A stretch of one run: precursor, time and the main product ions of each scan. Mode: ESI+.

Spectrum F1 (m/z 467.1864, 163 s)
189.042 3
349.185 5
407.188 21
408.190 3
465.194 100
467.187 75

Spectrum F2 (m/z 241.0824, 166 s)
83.084 7
85.026 8
103.038 9
113.091 7
121.099 6
130.043 8
130.066 7
133.036 7
139.051 19
140.091 6
146.038 8
159.049 7
161.064 13
168.054 13
189.049 8
190.067 8
208.059 15
212.077 21
218.067 8
224.135 6
231.058 7
241.083 100

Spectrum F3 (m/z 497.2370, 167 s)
437.235 12
438.236 3
495.241 100
497.240 11

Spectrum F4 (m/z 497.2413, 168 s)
437.235 12
438.240 3
495.241 100
497.244 5

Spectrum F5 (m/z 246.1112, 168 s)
121.025 3
124.089 6
143.064 4
155.066 4
155.974 3
159.066 13
168.976 3
172.076 3
179.107 4
181.097 3
184.074 11
186.091 6
187.096 3
188.040 5
188.097 7
200.106 25
201.111 6
228.010 5
228.103 30
229.103 5
241.110 4
246.112 100

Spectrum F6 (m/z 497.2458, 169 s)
437.235 11
438.238 2
495.241 100
497.245 5

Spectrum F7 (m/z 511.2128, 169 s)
393.208 6
451.215 14
452.219 5
509.220 100
511.212 48

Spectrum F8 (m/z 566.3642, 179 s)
87.042 4
89.059 34
103.037 4
133.084 31
134.089 4
177.111 13
178.115 2
221.139 5
265.166 4
503.301 2
547.332 63
548.337 16
549.333 3
563.316 3
564.358 100
566.368 5

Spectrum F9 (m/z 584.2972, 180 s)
525.288 56
526.293 12
527.293 3
584.297 100

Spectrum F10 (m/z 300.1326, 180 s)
146.042 9
159.030 3
159.054 4
161.067 5
163.028 4
166.090 3
168.055 11
177.042 4
181.063 9
183.081 2
203.078 8
225.084 7
226.175 2
227.103 11
235.115 3
239.090 2
240.112 2
249.113 3
251.077 3
259.089 3
271.123 3
300.133 100

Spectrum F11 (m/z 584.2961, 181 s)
525.288 39
526.292 11
527.296 3
584.295 100

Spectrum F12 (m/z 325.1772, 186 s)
83.086 2
89.061 3
124.080 2
126.089 12
133.085 3
136.074 29
146.098 2
155.099 5
164.070 80
165.074 11
177.110 6
182.080 100
183.082 11
221.136 3

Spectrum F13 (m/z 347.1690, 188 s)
84.085 1
89.059 3
103.038 2
121.098 1
131.083 1
135.079 1
155.099 1
166.080 1
183.057 1
199.112 1
205.063 1
210.120 2
225.092 1
253.144 1
262.231 1
295.100 2
333.693 1
344.661 2
345.146 2
345.185 2
345.227 2
347.167 100

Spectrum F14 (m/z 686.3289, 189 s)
569.315 16
570.320 4
583.298 2
627.318 61
628.321 17
629.325 5
683.382 2
686.330 100

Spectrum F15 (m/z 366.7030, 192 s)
89.058 64
103.040 100
103.076 42
133.087 25
144.076 33
147.064 11
151.066 23
166.091 55
173.077 47
177.111 44
181.062 11
188.099 27
191.087 18
195.093 46
210.111 26
225.091 11
232.128 34
239.118 25
251.069 12
254.139 17
298.170 15
358.190 29

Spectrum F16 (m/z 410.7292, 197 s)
87.045 27
89.058 100
90.062 19
103.037 100
133.085 90
147.067 18
166.091 43
173.079 23
177.112 48
188.103 30
191.090 17
199.125 18
210.113 21
217.108 19
221.137 35
232.129 26
243.153 25
254.142 27
298.172 17
399.743 29
402.219 20
402.721 31

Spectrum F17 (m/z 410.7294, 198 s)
87.041 17
89.059 100
103.037 88
133.084 58
144.076 18
155.098 16
166.088 43
173.077 21
175.099 13
177.111 47
188.102 36
191.093 19
195.091 18
199.124 25
221.135 29
232.128 20
235.115 12
254.142 17
261.131 12
276.157 14
402.215 47
402.722 26

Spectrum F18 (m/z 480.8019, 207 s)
87.042 5
89.058 58
102.067 5
131.071 5
133.084 69
134.088 4
144.075 9
155.098 13
166.087 7
177.110 48
188.102 9
199.124 22
210.113 4
221.137 16
243.150 9
254.139 5
265.162 9
309.188 5
472.295 9
472.796 7
479.248 100
480.804 6

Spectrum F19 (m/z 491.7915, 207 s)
89.058 65
124.080 12
133.085 100
144.077 16
166.091 22
177.111 53
188.102 45
199.125 18
210.118 16
221.138 14
232.127 23
243.148 16
254.141 17
265.161 11
276.152 9
461.265 9
472.289 18
472.797 20
480.802 34
481.302 26
483.279 42
483.781 19

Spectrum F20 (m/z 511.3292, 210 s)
89.058 100
133.085 96
144.075 26
166.088 19
177.111 61
188.102 37
199.125 20
210.119 18
221.136 26
232.128 24
243.152 18
254.141 33
309.188 18
494.305 53
494.806 18
502.816 76
503.322 33
505.292 71
508.254 47
508.755 23
509.247 16
511.329 21

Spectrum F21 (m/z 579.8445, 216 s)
89.059 83
102.067 12
133.084 100
144.077 21
166.088 16
177.113 39
193.047 33
210.118 25
221.136 33
232.128 18
237.078 18
254.143 17
265.164 24
276.153 19
568.856 44
569.358 44
569.864 12
571.329 59
571.835 57
577.379 35
577.868 42
579.850 84

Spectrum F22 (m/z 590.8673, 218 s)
87.042 9
89.059 76
103.036 6
131.068 9
133.084 64
144.077 10
155.103 5
166.088 12
177.111 45
188.103 14
210.115 7
221.139 29
232.137 6
243.150 17
254.141 6
265.163 12
295.690 9
579.325 7
582.856 7
587.837 13
589.311 100
590.874 8

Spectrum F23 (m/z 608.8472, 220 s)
87.045 31
89.059 77
103.036 46
133.084 100
151.065 11
177.111 54
193.048 22
195.093 10
199.124 18
221.136 15
265.164 18
305.157 11
309.187 15
344.172 28
468.254 27
597.857 21
598.361 23
600.342 21
605.337 18
606.385 22
606.870 17
608.849 80

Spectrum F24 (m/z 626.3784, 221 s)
80.054 7
89.058 43
102.066 8
103.038 7
133.084 65
144.074 15
155.098 8
177.110 36
199.123 10
221.137 18
227.924 7
232.128 8
265.167 7
615.362 11
615.856 14
619.872 13
623.032 100
623.873 36
624.032 35
624.335 11
624.375 27
624.877 7

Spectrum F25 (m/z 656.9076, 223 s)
89.059 43
124.078 6
133.084 100
147.068 6
177.112 44
210.113 9
221.137 38
232.125 9
252.161 8
254.141 9
265.168 11
276.154 8
295.691 8
397.240 7
644.870 8
645.363 10
648.390 9
653.376 33
653.880 19
654.379 15
655.357 85
656.911 33

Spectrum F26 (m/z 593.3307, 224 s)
87.046 2
89.058 3
103.039 2
133.086 2
164.069 5
166.084 3
211.121 4
224.130 2
225.137 4
270.133 5
285.161 15
343.166 83
344.171 97
345.137 2
345.176 19
466.228 5
468.250 10
469.259 7
470.262 8
568.299 2
591.315 20
593.334 100

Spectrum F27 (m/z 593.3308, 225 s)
89.058 2
133.085 2
211.120 2
221.138 3
224.130 2
225.137 4
226.144 3
269.129 2
270.135 3
271.144 5
283.144 3
285.160 11
343.164 57
344.172 62
345.176 18
346.184 3
468.250 10
469.253 10
470.265 8
590.297 2
591.318 26
593.332 100

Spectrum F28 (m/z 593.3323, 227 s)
89.059 3
133.085 3
177.112 2
178.084 2
210.112 2
211.123 5
212.131 3
225.136 3
270.137 2
271.140 3
285.158 8
343.164 63
344.172 50
345.179 30
346.183 3
468.247 7
469.254 5
470.264 15
471.268 2
590.299 2
591.317 27
593.334 100

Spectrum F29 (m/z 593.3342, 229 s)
87.044 2
180.101 2
212.128 3
225.138 3
239.153 3
270.137 4
271.144 3
283.145 4
285.159 18
286.163 6
299.825 2
343.165 76
344.172 88
345.177 32
346.186 5
468.250 12
469.258 11
470.264 14
471.264 8
590.366 3
591.315 25
593.332 100

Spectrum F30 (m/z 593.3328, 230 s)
89.059 2
133.085 3
166.087 2
210.113 2
211.122 6
212.130 2
225.138 5
265.133 2
271.142 3
283.146 2
285.159 8
286.163 4
343.117 2
343.165 51
344.171 58
345.179 25
346.182 3
468.252 11
469.255 11
470.264 11
591.315 18
593.333 100

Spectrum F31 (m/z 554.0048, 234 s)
80.054 15
87.043 11
89.058 69
117.088 15
124.079 14
131.068 10
133.084 100
166.090 16
168.105 15
177.112 33
188.103 16
210.113 10
221.138 35
232.127 15
235.796 15
243.150 8
254.138 9
265.164 11
385.025 10
547.013 10
549.001 10
550.310 10

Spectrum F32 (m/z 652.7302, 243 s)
87.044 27
89.057 72
103.040 16
133.084 98
166.090 25
168.104 31
175.095 18
177.112 100
188.102 17
199.124 19
221.141 38
222.144 14
243.149 50
288.832 16
292.837 15
309.174 17
365.249 15
397.242 23
611.312 17
635.388 15
650.020 20
650.351 23

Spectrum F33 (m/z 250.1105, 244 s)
95.085 2
105.071 2
117.071 3
121.100 3
132.964 3
134.045 11
163.058 4
165.019 6
167.024 4
182.050 83
183.051 6
194.052 8
209.105 4
210.093 4
231.138 4
250.112 100

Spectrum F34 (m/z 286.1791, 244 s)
86.099 4
119.088 5
133.103 6
134.985 4
144.110 5
149.137 6
159.066 5
172.074 14
173.077 4
184.073 12
185.096 7
187.028 4
187.147 5
200.100 4
210.088 6
213.060 4
219.035 4
223.112 5
240.145 6
251.037 6
284.172 5
286.179 100

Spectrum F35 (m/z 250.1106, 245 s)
134.043 5
135.048 4
137.103 3
147.043 3
155.089 3
165.021 6
171.110 3
182.048 82
182.230 2
183.036 2
183.052 4
184.052 6
190.027 2
194.045 12
207.141 3
226.023 2
233.831 3
239.107 3
242.120 3
250.111 100

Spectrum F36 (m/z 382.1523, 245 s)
97.101 6
133.103 6
134.042 6
151.071 8
182.049 69
183.037 5
183.054 12
194.050 27
197.075 6
201.124 5
202.087 5
250.112 100
251.116 20
251.150 5
252.106 5
330.218 5
334.208 5
338.133 5
346.376 9
362.229 7
363.242 5
382.157 99

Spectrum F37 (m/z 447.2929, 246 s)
88.878 2
128.070 4
147.078 2
156.105 3
161.130 6
162.138 2
253.154 3
271.200 5
272.215 3
273.227 3
373.251 3
391.262 2
409.278 2
410.305 3
427.278 4
428.262 3
428.314 89
429.317 26
430.204 3
430.318 3
445.302 2
447.293 100

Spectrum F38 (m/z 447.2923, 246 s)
80.056 2
89.056 2
128.069 7
193.046 2
213.161 2
245.152 2
271.201 4
299.176 2
371.234 2
409.275 3
410.296 2
427.316 2
428.317 79
428.427 2
429.320 26
430.322 3
445.248 3
447.293 100

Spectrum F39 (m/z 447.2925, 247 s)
128.071 4
159.114 2
161.133 4
271.204 6
272.209 3
371.217 3
427.291 3
428.252 3
428.316 86
428.821 2
429.319 26
430.329 3
445.300 2
447.292 100

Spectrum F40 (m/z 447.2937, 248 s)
107.085 2
128.069 4
156.100 4
157.105 2
161.131 2
173.097 2
175.145 2
181.060 2
195.104 2
271.204 5
272.206 2
293.192 2
378.155 2
391.266 2
411.245 2
426.310 2
427.292 3
428.314 58
429.316 16
430.321 2
445.311 2
447.291 100

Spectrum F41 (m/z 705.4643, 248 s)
87.043 11
89.056 12
97.063 6
125.098 5
133.084 7
147.036 6
203.142 6
210.114 6
213.085 6
267.172 6
277.176 11
330.236 6
348.255 16
353.209 8
412.238 8
441.318 7
454.336 6
476.331 13
536.389 6
570.427 6
698.748 6
705.461 100

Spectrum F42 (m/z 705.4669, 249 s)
95.049 4
124.037 3
133.078 6
181.086 3
190.116 6
215.108 4
243.152 5
259.177 5
288.222 5
297.099 3
298.995 5
343.713 3
348.246 13
444.318 3
453.099 3
464.730 3
491.366 3
505.067 3
529.526 3
701.914 3
703.348 5
705.465 100

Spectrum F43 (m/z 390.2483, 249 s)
97.099 9
106.048 36
109.060 6
115.953 7
119.083 7
125.096 35
143.111 11
212.130 9
212.151 9
221.182 7
228.093 6
230.139 100
231.150 12
233.170 7
248.154 9
249.140 6
251.189 7
275.028 9
307.197 6
335.259 8
353.224 7
390.252 9

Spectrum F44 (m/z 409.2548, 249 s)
119.049 8
143.079 6
155.085 5
172.101 7
182.058 7
236.079 6
254.913 7
258.191 8
263.133 7
296.256 6
311.172 6
317.209 7
351.254 6
357.193 6
375.289 6
390.156 6
404.165 6
407.141 8
407.228 21
407.294 6
407.744 6
409.253 100

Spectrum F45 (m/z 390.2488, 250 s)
97.108 10
98.106 15
99.043 9
106.050 15
125.094 36
133.103 9
139.120 9
143.108 17
230.135 100
231.140 14
240.186 9
248.151 54
282.257 9
297.170 8
329.255 12
353.248 10
366.052 11
371.249 17
372.253 10
373.253 8
374.268 12
388.244 12

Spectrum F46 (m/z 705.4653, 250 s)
113.060 5
133.083 8
135.102 4
224.214 7
229.072 3
243.156 5
253.195 5
286.250 4
288.221 5
288.246 5
348.252 15
349.134 4
349.252 4
351.258 4
431.183 3
441.016 4
476.333 9
635.420 4
678.400 3
693.358 3
703.688 3
705.466 100

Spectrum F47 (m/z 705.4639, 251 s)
145.067 6
145.106 4
164.101 4
177.109 7
230.140 11
251.133 5
252.212 6
273.171 5
330.048 4
348.244 12
349.252 5
374.231 5
392.091 5
409.269 5
419.168 6
465.318 5
476.333 7
595.994 4
687.449 7
703.412 5
703.455 5
705.466 100

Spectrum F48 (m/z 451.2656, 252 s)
81.072 5
89.060 6
133.927 5
143.104 5
146.114 6
157.096 5
171.082 5
177.120 7
201.093 6
237.146 5
259.145 5
316.104 5
318.110 6
340.741 6
389.173 6
391.232 7
415.250 5
430.319 5
431.312 5
448.271 6
449.245 9
451.268 100

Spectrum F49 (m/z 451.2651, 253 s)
76.039 5
89.056 5
99.076 5
131.176 7
133.083 5
136.060 5
161.094 5
175.150 5
177.134 5
213.046 5
283.326 5
297.204 5
316.140 7
331.284 8
349.245 10
373.228 8
430.329 5
431.275 5
432.145 10
449.239 8
449.316 12
451.268 100

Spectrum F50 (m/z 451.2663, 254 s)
79.052 6
119.084 7
184.097 6
193.046 8
196.081 7
211.108 8
220.181 7
221.165 9
222.096 6
239.178 8
253.123 8
254.141 8
287.118 6
381.117 6
415.317 7
431.270 8
432.173 8
434.290 6
447.295 7
449.274 11
449.300 10
451.269 100

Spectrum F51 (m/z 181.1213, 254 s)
110.094 6
121.062 7
121.101 6
123.076 8
129.068 6
135.100 8
135.118 10
137.130 6
140.081 6
145.097 8
157.931 6
163.115 10
164.117 6
181.123 100

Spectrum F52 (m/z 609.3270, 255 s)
89.056 23
133.088 19
148.074 22
150.089 41
166.084 100
168.101 25
177.109 15
275.170 20
291.168 52
293.183 66
299.137 20
300.139 15
301.153 15
359.169 17
464.219 25
465.225 24
466.236 24
484.244 23
589.300 35
590.297 15
607.290 19
609.328 76

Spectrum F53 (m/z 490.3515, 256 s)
79.893 4
93.068 4
121.063 4
147.118 8
161.133 7
178.125 5
243.203 4
255.212 4
271.210 5
273.217 15
274.227 6
383.291 13
412.121 4
412.315 8
413.315 6
430.331 49
431.335 13
470.324 4
472.335 4
473.348 5
488.341 4
490.352 100

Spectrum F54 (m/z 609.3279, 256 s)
124.080 22
148.076 96
166.085 88
168.103 20
274.165 20
275.169 38
291.171 78
292.173 20
293.179 88
299.138 39
300.140 20
301.160 23
333.177 20
346.195 31
421.232 18
464.221 29
465.234 39
466.230 32
589.305 100
590.318 40
607.314 41
609.332 92

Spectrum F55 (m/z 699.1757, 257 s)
89.058 100
102.067 21
103.040 12
117.087 13
124.082 36
131.071 14
133.084 86
134.091 20
146.093 32
155.100 25
159.101 12
166.089 18
168.103 21
177.112 88
178.110 13
188.102 25
199.125 40
212.131 19
221.138 81
232.127 13
265.159 12
314.862 12

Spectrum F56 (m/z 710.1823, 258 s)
80.055 25
87.044 55
89.058 86
121.992 14
124.078 18
133.084 87
146.092 32
155.099 19
168.106 38
175.097 15
177.113 100
179.128 15
190.120 32
199.128 29
212.130 27
221.137 35
243.149 25
259.162 17
265.161 31
468.681 15
516.300 16
706.910 16

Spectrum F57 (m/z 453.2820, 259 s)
87.062 3
95.083 6
107.086 4
163.046 3
176.124 3
183.137 3
224.989 4
236.071 3
243.137 3
254.120 3
255.206 3
308.161 3
345.189 3
360.176 5
365.121 3
393.268 13
409.249 3
434.159 3
434.186 5
451.237 5
451.270 19
453.282 100

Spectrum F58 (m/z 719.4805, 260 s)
89.059 7
102.066 2
124.081 2
125.096 2
146.093 3
175.146 2
177.111 3
221.138 3
230.141 5
235.178 2
259.178 2
286.243 4
288.225 2
330.238 4
348.245 15
349.252 5
359.226 2
490.345 5
657.492 2
701.485 2
702.479 2
719.481 100

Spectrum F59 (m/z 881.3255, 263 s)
180.084 9
190.067 15
192.078 14
195.106 7
207.092 47
210.090 12
234.112 7
235.095 15
235.119 13
236.103 9
263.129 70
264.123 9
338.109 16
349.109 7
352.108 15
395.154 16
423.158 41
424.160 19
441.167 100
442.169 31
443.165 10
453.280 68

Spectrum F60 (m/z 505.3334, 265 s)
87.041 2
89.059 8
102.067 5
122.063 3
124.079 8
133.084 11
146.094 4
155.098 5
164.102 2
177.112 5
199.139 2
205.118 3
210.115 2
221.137 2
299.112 2
335.237 2
439.327 2
447.241 2
469.335 3
503.214 2
503.259 4
505.334 100

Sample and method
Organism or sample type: Homo sapiens
Mass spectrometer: maXis impact HD
Material: stool (fecal swab)
Extract: 90% ethanol-water
Method: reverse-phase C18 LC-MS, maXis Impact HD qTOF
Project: American Gut Phase 1 - Metabolomics
Tags: human, stool, fecal, metabolome
Accession: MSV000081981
